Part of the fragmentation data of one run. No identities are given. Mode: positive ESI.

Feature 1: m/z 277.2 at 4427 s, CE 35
[235.1,100%]

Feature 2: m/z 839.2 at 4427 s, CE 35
[351.4,9%];
[365.6,33%];
[488.2,38%];
[551.2,12%];
[584.9,21%];
[586.1,100%];
[587.1,12%];
[611.6,23%];
[616.3,20%];
[676.5,38%];
[702.4,10%];
[709.7,14%];
[729.5,24%];
[739.5,19%];
[763.2,26%];
[799.1,47%];
[802.3,35%];
[839.3,62%]

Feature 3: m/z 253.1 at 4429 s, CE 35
[121.1,6%];
[128.9,9%];
[130.0,18%];
[131.0,9%];
[150.9,29%];
[152.0,63%];
[152.9,100%];
[154.0,9%];
[169.1,5%];
[177.1,4%];
[181.2,4%];
[185.9,5%];
[199.1,8%];
[225.1,5%];
[227.2,12%];
[237.1,16%];
[240.1,29%];
[241.1,5%]

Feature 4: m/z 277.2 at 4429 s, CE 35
[235.1,100%]

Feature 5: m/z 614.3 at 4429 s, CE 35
[307.5,30%];
[308.5,46%];
[349.3,43%];
[380.0,27%];
[416.3,31%];
[429.3,20%];
[432.1,19%];
[488.0,63%];
[534.3,24%];
[544.4,18%];
[553.4,17%];
[578.4,47%];
[582.5,42%];
[584.3,30%];
[595.3,36%];
[596.1,100%];
[597.3,32%];
[605.5,34%]

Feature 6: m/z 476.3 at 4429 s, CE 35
[335.3,100%];
[458.3,4%]

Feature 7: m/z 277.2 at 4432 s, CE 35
[235.1,100%]

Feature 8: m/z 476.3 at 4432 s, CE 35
[335.2,100%];
[458.2,5%]

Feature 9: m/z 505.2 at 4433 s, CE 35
[169.2,8%];
[212.0,8%];
[237.2,11%];
[253.2,20%];
[254.2,29%];
[255.0,11%];
[279.2,10%];
[309.3,14%];
[311.1,9%];
[313.2,26%];
[389.4,9%];
[393.4,19%];
[396.4,11%];
[431.3,13%];
[448.4,8%];
[465.0,12%];
[487.9,100%];
[488.8,37%]

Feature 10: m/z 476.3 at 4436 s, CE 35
[335.3,100%];
[458.2,5%]

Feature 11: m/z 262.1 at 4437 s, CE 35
[145.9,13%];
[160.0,4%];
[188.1,2%];
[202.1,33%];
[203.2,11%];
[206.0,100%];
[207.1,3%];
[216.0,2%];
[246.5,7%];
[247.1,60%];
[248.2,3%];
[262.2,5%]

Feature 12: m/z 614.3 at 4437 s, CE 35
[279.0,51%];
[344.0,54%];
[356.3,36%];
[394.5,43%];
[415.3,92%];
[422.4,52%];
[426.2,72%];
[440.5,62%];
[500.3,35%];
[516.0,39%];
[550.0,38%];
[567.8,41%];
[575.4,45%];
[577.8,44%];
[593.5,100%];
[595.6,35%];
[596.3,94%];
[597.1,54%]

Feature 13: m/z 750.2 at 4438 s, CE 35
[331.1,13%];
[347.5,15%];
[386.4,13%];
[419.5,13%];
[430.7,14%];
[437.1,9%];
[456.2,7%];
[481.1,24%];
[505.5,7%];
[541.3,14%];
[571.0,8%];
[619.3,8%];
[634.1,19%];
[659.4,65%];
[663.6,13%];
[714.4,23%];
[722.2,18%];
[732.3,100%]

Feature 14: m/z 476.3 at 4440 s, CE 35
[335.2,13%];
[336.2,100%];
[459.1,7%];
[460.2,4%]

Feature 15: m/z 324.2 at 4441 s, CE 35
[212.1,3%];
[268.1,100%];
[306.1,2%]

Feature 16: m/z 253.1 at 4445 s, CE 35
[128.8,17%];
[129.9,13%];
[151.0,100%];
[152.0,95%];
[167.3,8%];
[168.0,10%];
[176.2,8%];
[183.9,7%];
[187.8,6%];
[198.0,8%];
[206.0,61%];
[210.1,6%];
[218.0,20%];
[225.4,12%];
[236.0,90%];
[238.2,5%];
[239.0,25%];
[253.1,6%]

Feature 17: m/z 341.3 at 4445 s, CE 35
[307.1,5%];
[325.3,100%]

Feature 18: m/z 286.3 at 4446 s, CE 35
[268.3,100%]

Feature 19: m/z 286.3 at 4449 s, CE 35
[268.3,100%]

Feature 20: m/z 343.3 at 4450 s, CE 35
[307.2,3%];
[325.2,100%]

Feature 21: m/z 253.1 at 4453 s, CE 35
[129.0,9%];
[129.9,17%];
[150.9,98%];
[151.9,100%];
[152.9,7%];
[166.9,6%];
[168.1,8%];
[176.0,8%];
[195.2,4%];
[198.1,6%];
[206.1,51%];
[218.0,15%];
[226.2,18%];
[236.0,74%];
[238.0,5%];
[239.0,26%];
[240.0,5%];
[253.0,49%]

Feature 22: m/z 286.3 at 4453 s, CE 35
[268.3,100%];
[286.3,3%]

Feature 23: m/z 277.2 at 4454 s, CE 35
[235.1,100%]

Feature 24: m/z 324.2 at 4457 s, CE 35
[212.1,3%];
[268.1,100%]

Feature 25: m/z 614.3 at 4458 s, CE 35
[269.3,20%];
[306.4,21%];
[349.3,29%];
[394.8,44%];
[452.6,34%];
[488.3,26%];
[493.9,41%];
[524.2,27%];
[525.3,28%];
[537.8,18%];
[551.1,33%];
[567.5,33%];
[569.8,23%];
[575.0,33%];
[581.8,23%];
[586.6,39%];
[595.8,100%];
[596.6,56%]

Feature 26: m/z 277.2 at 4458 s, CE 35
[235.1,100%];
[259.1,3%]

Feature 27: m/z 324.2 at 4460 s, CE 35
[212.0,3%];
[268.1,100%];
[306.1,2%]

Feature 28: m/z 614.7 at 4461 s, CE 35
[255.1,17%];
[265.1,18%];
[286.2,32%];
[322.7,16%];
[387.2,21%];
[393.3,17%];
[399.3,30%];
[435.5,16%];
[444.4,15%];
[449.3,22%];
[516.3,29%];
[540.1,19%];
[557.4,21%];
[573.6,24%];
[579.0,26%];
[592.2,28%];
[596.2,39%];
[597.2,100%]

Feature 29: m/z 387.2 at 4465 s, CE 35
[119.0,53%];
[126.9,71%];
[137.0,11%];
[145.0,17%];
[203.2,15%];
[233.2,13%];
[243.0,27%];
[245.1,32%];
[262.9,80%];
[265.0,46%];
[271.2,21%];
[281.0,100%];
[295.2,15%];
[327.4,16%];
[351.2,11%];
[355.0,16%];
[368.5,37%];
[369.3,66%]

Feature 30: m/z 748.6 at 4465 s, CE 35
[268.2,50%];
[274.9,31%];
[286.4,47%];
[425.2,56%];
[503.1,31%];
[565.1,36%];
[568.9,25%];
[583.1,42%];
[601.7,22%];
[618.2,36%];
[620.4,34%];
[636.1,42%];
[637.1,28%];
[658.0,27%];
[704.9,25%];
[712.5,33%];
[727.2,59%];
[729.7,100%]

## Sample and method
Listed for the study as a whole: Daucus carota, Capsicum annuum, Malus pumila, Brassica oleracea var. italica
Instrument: LTQ-FT (Thermo Fisher Scientific)
Sample: organism: Capsicum annuum; isolate: KDRI2022_SE62_KP009; tissue: fruit
Study: LC-MS analysis of 15 vegetables and fruits
